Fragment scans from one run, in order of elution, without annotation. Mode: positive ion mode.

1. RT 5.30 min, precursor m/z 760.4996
[184.072]=18
[185.077]=3
[701.557]=9
[702.560]=100

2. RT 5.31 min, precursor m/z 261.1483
[57.073]=6
[88.116]=30
[98.974]=38
[98.984]=6
[99.973]=25
[99.983]=21
[100.000]=6
[123.076]=5
[124.116]=14
[140.001]=20
[142.082]=15
[158.992]=40
[159.030]=16
[159.991]=5
[160.003]=21
[178.004]=34
[219.126]=19
[226.108]=19
[261.146]=100

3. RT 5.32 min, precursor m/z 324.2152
[86.095]=6
[88.114]=6
[113.061]=10
[139.048]=4
[149.023]=87
[201.046]=8
[205.081]=27
[223.102]=9
[241.188]=5
[279.092]=5
[279.164]=100

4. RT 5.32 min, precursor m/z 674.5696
[295.230]=5
[337.258]=7
[355.260]=41
[373.272]=62
[391.287]=70
[417.293]=5
[614.181]=34
[614.229]=3
[616.175]=100
[639.496]=5
[639.538]=6
[657.534]=20
[657.575]=4
[674.569]=72

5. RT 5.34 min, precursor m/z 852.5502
[184.073]=10
[575.503]=37
[835.532]=7
[852.554]=100

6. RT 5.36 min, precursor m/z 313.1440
[59.067]=4
[65.043]=4
[91.055]=73
[105.029]=6
[149.023]=100
[205.085]=37
[237.119]=4
[239.070]=5
[245.232]=3
[271.926]=4
[296.211]=5
[313.143]=63

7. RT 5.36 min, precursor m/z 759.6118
[184.073]=19
[701.555]=100
[759.622]=13

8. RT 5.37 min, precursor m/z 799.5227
[149.022]=22
[167.035]=13
[184.073]=19
[217.158]=23
[219.173]=60
[234.187]=6
[262.148]=6
[279.162]=13
[280.165]=9
[391.284]=100
[392.287]=99
[444.211]=6
[599.502]=6
[616.500]=8
[650.437]=10
[680.433]=7
[740.469]=6
[740.498]=9
[740.531]=8
[781.534]=7
[782.497]=19
[796.969]=6

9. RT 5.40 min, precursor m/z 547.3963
[97.104]=3
[129.055]=3
[135.083]=4
[263.130]=4
[267.259]=4
[267.273]=4
[270.277]=4
[339.296]=6
[395.328]=5
[413.262]=14
[413.325]=45
[488.276]=7
[529.376]=5
[529.394]=10
[529.410]=4
[530.378]=5
[547.401]=100

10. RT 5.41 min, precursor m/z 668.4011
[159.081]=8
[215.143]=5
[231.078]=4
[253.123]=6
[309.185]=4
[539.258]=13
[595.315]=60
[623.343]=5
[651.380]=100
[668.405]=33

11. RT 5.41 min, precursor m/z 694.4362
[219.174]=4
[579.532]=100
[621.353]=7

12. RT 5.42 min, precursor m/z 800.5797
[184.072]=15
[392.291]=6
[595.471]=10
[617.453]=79
[741.446]=100

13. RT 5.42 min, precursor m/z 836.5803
[184.073]=11
[576.508]=18
[778.531]=100
[836.576]=51

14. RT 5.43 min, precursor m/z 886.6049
[184.074]=6
[626.532]=10
[643.469]=4
[826.539]=5
[828.546]=100
[842.500]=3
[886.611]=32

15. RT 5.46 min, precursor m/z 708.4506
[88.112]=100
[184.072]=22
[429.233]=7
[430.237]=9
[593.500]=6
[621.348]=34
[691.345]=12
[706.133]=13

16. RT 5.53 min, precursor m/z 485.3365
[59.063]=12
[88.114]=1
[201.053]=1
[301.150]=1
[466.946]=1
[467.358]=5
[467.456]=1
[468.311]=3
[485.342]=100

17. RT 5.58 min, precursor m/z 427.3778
[71.087]=6
[105.029]=8
[121.102]=13
[139.108]=30
[149.091]=6
[167.102]=3
[185.119]=100
[203.132]=6
[262.981]=4
[297.239]=17
[315.250]=11
[315.267]=6
[341.128]=9
[383.178]=14
[410.354]=16

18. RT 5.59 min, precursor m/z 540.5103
[59.064]=12
[59.072]=3
[88.112]=8
[261.123]=2
[445.357]=4
[453.376]=2
[505.476]=13
[523.423]=11
[540.510]=100

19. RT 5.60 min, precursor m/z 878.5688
[184.073]=11
[601.519]=26
[861.547]=5
[878.569]=100

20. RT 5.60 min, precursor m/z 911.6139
[516.301]=3
[516.337]=1
[517.312]=2
[643.460]=2
[752.507]=1
[752.522]=1
[753.546]=1
[767.463]=4
[790.453]=1
[826.533]=18
[826.601]=1
[827.541]=1
[829.533]=1
[829.560]=1
[853.604]=1
[867.532]=10
[867.592]=1
[911.613]=100

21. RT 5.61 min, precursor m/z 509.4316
[59.063]=22
[113.140]=1
[119.027]=6
[163.075]=2
[165.091]=2
[167.038]=1
[177.088]=3
[191.108]=2
[247.186]=2
[251.156]=1
[279.193]=3
[296.920]=1
[301.139]=6
[321.227]=4
[391.286]=3
[391.308]=2
[409.323]=2
[409.333]=3
[423.141]=2
[451.381]=29
[509.433]=100

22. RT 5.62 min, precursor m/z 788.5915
[184.072]=12
[730.537]=100
[788.587]=37

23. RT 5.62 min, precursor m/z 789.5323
[184.072]=11
[730.534]=7
[731.539]=100
[752.521]=15

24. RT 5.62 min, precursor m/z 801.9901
[219.174]=100
[220.177]=16
[619.471]=6
[743.458]=6
[784.520]=11
[785.529]=8

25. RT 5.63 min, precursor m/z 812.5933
[184.072]=13
[601.505]=5
[601.536]=3
[752.495]=3
[752.523]=5
[754.534]=100
[804.551]=17

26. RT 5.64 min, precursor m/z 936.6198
[184.073]=5
[805.562]=4
[876.553]=4
[878.566]=100
[936.620]=41

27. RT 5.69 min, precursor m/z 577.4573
[59.063]=39
[370.340]=14
[413.254]=3
[413.274]=3
[577.451]=100

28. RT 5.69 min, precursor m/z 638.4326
[88.113]=12
[335.172]=5
[453.122]=4
[509.182]=19
[565.248]=15
[621.305]=100
[638.431]=66

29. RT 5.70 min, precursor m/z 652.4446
[101.103]=5
[101.121]=1
[102.130]=27
[133.087]=4
[301.150]=2
[439.197]=7
[495.269]=1
[551.337]=13
[635.360]=29
[652.437]=100

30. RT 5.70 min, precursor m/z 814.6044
[184.073]=11
[756.553]=100
[814.604]=20

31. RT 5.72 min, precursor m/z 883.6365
[100.112]=31
[184.074]=21
[339.079]=7
[446.160]=13
[447.168]=8
[601.551]=5
[665.321]=9
[756.547]=6
[756.565]=5
[780.551]=10
[781.554]=33
[782.562]=100
[802.527]=11
[825.559]=9
[825.620]=5
[880.792]=12

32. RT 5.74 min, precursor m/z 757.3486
[125.000]=7
[184.072]=100
[185.075]=43
[495.327]=3
[755.143]=15

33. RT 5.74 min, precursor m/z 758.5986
[124.999]=4
[184.072]=100
[185.076]=50
[186.077]=23
[756.142]=10

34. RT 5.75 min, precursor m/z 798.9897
[125.005]=9
[149.021]=18
[184.073]=100
[185.075]=24
[362.178]=10
[391.281]=89
[496.322]=9
[496.342]=38
[497.344]=49
[618.549]=13
[739.532]=11
[740.481]=4
[745.590]=4
[756.545]=25
[778.537]=29
[779.530]=17
[780.571]=6
[780.641]=28
[794.462]=4
[794.504]=15
[794.567]=7
[796.008]=19

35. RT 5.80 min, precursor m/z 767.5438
[184.073]=13
[194.057]=4
[573.490]=3
[574.489]=4
[595.468]=7
[626.521]=7
[708.489]=3
[719.461]=10
[756.552]=81
[757.558]=10
[767.542]=100

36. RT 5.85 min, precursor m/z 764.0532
[184.073]=30
[542.491]=10
[579.535]=3
[619.469]=12
[623.498]=3
[666.482]=21
[667.488]=4
[703.573]=13
[704.576]=13
[705.580]=13
[706.578]=3
[725.553]=100
[726.558]=14
[743.461]=14
[764.044]=33

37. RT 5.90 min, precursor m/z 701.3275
[119.089]=8
[184.072]=100
[414.342]=15
[415.336]=8
[502.331]=11
[550.402]=30
[561.833]=6
[684.455]=20
[684.475]=17
[684.502]=55

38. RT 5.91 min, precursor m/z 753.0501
[184.074]=65
[570.472]=4
[619.469]=5
[666.460]=8
[666.486]=12
[703.571]=26
[704.586]=11
[705.595]=6
[706.541]=100
[707.553]=10
[725.538]=10
[725.561]=36
[726.555]=11
[726.577]=5
[727.565]=7
[728.506]=4
[744.558]=16
[753.056]=4

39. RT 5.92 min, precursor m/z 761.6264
[184.073]=23
[703.575]=100
[756.541]=5

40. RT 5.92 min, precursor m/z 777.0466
[124.996]=3
[146.998]=3
[184.072]=63
[542.486]=18
[543.516]=3
[621.502]=5
[645.490]=23
[666.464]=16
[666.496]=11
[703.565]=3
[706.555]=3
[725.555]=100
[725.594]=6
[726.552]=6
[756.558]=32
[769.474]=8
[769.502]=13
[777.051]=19

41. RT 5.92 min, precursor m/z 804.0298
[146.981]=5
[184.072]=34
[599.498]=17
[621.482]=78
[745.475]=100
[746.566]=3
[778.531]=4
[782.562]=32
[783.570]=38
[784.574]=17
[804.041]=4

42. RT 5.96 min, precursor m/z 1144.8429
[184.074]=17
[669.440]=16
[703.568]=59
[704.570]=28
[725.556]=69
[726.551]=36
[728.509]=34
[728.538]=28
[729.511]=17
[729.561]=18
[745.472]=17
[756.531]=18
[756.558]=35
[778.509]=32
[778.544]=66
[779.533]=34
[782.558]=43
[782.595]=21
[804.552]=100
[805.537]=20
[805.566]=39
[828.552]=35

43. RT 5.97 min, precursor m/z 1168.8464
[703.524]=4
[703.576]=4
[719.461]=6
[725.557]=18
[726.561]=18
[745.470]=5
[756.555]=11
[767.517]=4
[778.533]=100
[779.549]=5
[782.563]=9
[798.550]=5
[802.527]=7
[804.545]=33
[804.579]=12
[805.533]=6
[805.556]=5
[806.538]=5
[807.574]=4
[828.548]=10
[830.570]=4
[878.576]=4

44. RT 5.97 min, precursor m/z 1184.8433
[184.071]=8
[621.492]=6
[756.563]=27
[757.554]=16
[778.543]=12
[779.521]=12
[779.555]=6
[780.530]=11
[782.533]=5
[782.573]=48
[782.624]=5
[783.572]=27
[784.572]=9
[804.549]=68
[805.551]=51
[806.564]=49
[807.536]=7
[807.573]=26
[828.559]=13
[829.542]=12
[831.565]=6
[1184.833]=100

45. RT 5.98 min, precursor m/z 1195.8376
[184.075]=2
[595.474]=2
[745.471]=2
[756.556]=6
[769.493]=2
[778.535]=13
[779.540]=8
[780.520]=2
[781.553]=2
[782.548]=4
[782.581]=7
[804.547]=41
[805.556]=24
[806.567]=11
[807.568]=7
[828.545]=18
[829.528]=2
[829.560]=8
[830.571]=5
[856.595]=2
[878.568]=3
[1195.827]=100

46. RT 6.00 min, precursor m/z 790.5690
[184.073]=15
[369.351]=12
[404.389]=5
[579.524]=2
[607.471]=2
[649.509]=2
[731.463]=2
[732.553]=34
[790.574]=100

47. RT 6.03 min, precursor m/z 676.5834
[355.264]=10
[373.274]=12
[391.284]=14
[557.159]=3
[616.175]=100
[617.179]=5
[676.583]=11

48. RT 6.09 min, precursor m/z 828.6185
[146.981]=4
[623.503]=11
[645.486]=70
[769.479]=100
[770.571]=4
[825.912]=5

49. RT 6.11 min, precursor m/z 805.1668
[184.074]=100
[185.075]=6
[568.341]=4
[621.488]=4
[622.475]=6
[622.506]=4
[645.480]=3
[732.555]=11
[745.453]=4
[745.485]=3
[746.479]=15
[754.546]=3
[769.496]=5
[780.578]=4
[782.535]=8
[782.559]=11
[782.581]=5
[782.614]=5
[783.549]=13
[786.599]=3
[787.604]=5
[803.528]=5

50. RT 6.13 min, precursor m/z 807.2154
[86.098]=4
[125.000]=10
[184.073]=100
[184.856]=3
[184.961]=4
[185.075]=21
[804.999]=12

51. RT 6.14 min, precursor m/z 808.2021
[86.098]=3
[125.000]=8
[184.073]=100
[185.075]=37
[186.077]=14
[805.998]=8

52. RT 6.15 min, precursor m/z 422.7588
[163.014]=4
[295.196]=5
[367.193]=100
[419.252]=7
[422.761]=33

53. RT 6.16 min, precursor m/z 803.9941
[184.073]=51
[185.077]=5
[621.488]=31
[745.477]=33
[758.572]=17
[780.557]=5
[782.567]=82
[783.572]=100
[784.576]=43

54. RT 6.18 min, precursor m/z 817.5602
[184.073]=24
[194.057]=7
[624.505]=7
[628.540]=6
[645.486]=7
[758.567]=9
[759.571]=100
[769.476]=9
[783.574]=4
[784.573]=3
[805.553]=4
[806.569]=62
[807.570]=10
[808.583]=3

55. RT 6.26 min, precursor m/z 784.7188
[125.000]=5
[184.073]=100
[185.076]=53
[186.077]=26
[782.071]=12

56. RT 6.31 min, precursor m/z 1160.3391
[184.072]=8
[597.482]=3
[721.459]=3
[745.481]=5
[758.567]=56
[759.572]=7
[780.551]=100
[781.555]=30
[782.568]=33
[783.581]=4
[804.551]=46
[805.537]=4
[805.572]=4
[1160.337]=56

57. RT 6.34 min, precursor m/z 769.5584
[184.074]=6
[185.077]=1
[194.057]=8
[195.060]=1
[575.503]=2
[576.505]=7
[586.487]=1
[597.482]=2
[599.503]=1
[600.508]=5
[710.481]=1
[710.502]=1
[721.470]=2
[758.569]=18
[759.575]=2
[769.560]=100

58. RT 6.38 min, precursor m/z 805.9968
[146.982]=3
[184.073]=71
[185.076]=3
[601.518]=7
[623.499]=38
[747.493]=50
[747.571]=7
[784.583]=83
[785.587]=100
[786.590]=35
[803.991]=4

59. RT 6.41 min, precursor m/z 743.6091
[184.073]=47
[315.281]=3
[600.504]=17
[601.510]=17
[602.507]=100
[725.598]=3

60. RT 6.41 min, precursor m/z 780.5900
[146.981]=8
[184.073]=74
[575.504]=17
[597.482]=75
[721.479]=100
[758.569]=96
[759.566]=84
[760.578]=6

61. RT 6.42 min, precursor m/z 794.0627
[184.073]=21
[601.523]=3
[780.553]=4
[781.556]=4
[784.585]=64
[785.589]=100
[786.592]=47

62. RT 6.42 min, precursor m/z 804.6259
[184.072]=27
[599.500]=3
[621.485]=19
[649.515]=9
[745.482]=19
[746.568]=100
[784.586]=33
[785.594]=9

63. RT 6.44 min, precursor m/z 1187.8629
[184.074]=7
[747.501]=6
[748.498]=4
[784.586]=62
[785.588]=38
[806.565]=100
[807.571]=53
[808.583]=6
[1187.855]=40

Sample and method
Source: Mus musculus
Material: plasma
Strain: C57BL/6
Treatment: control diet
Time: 16 weeks of age
Title: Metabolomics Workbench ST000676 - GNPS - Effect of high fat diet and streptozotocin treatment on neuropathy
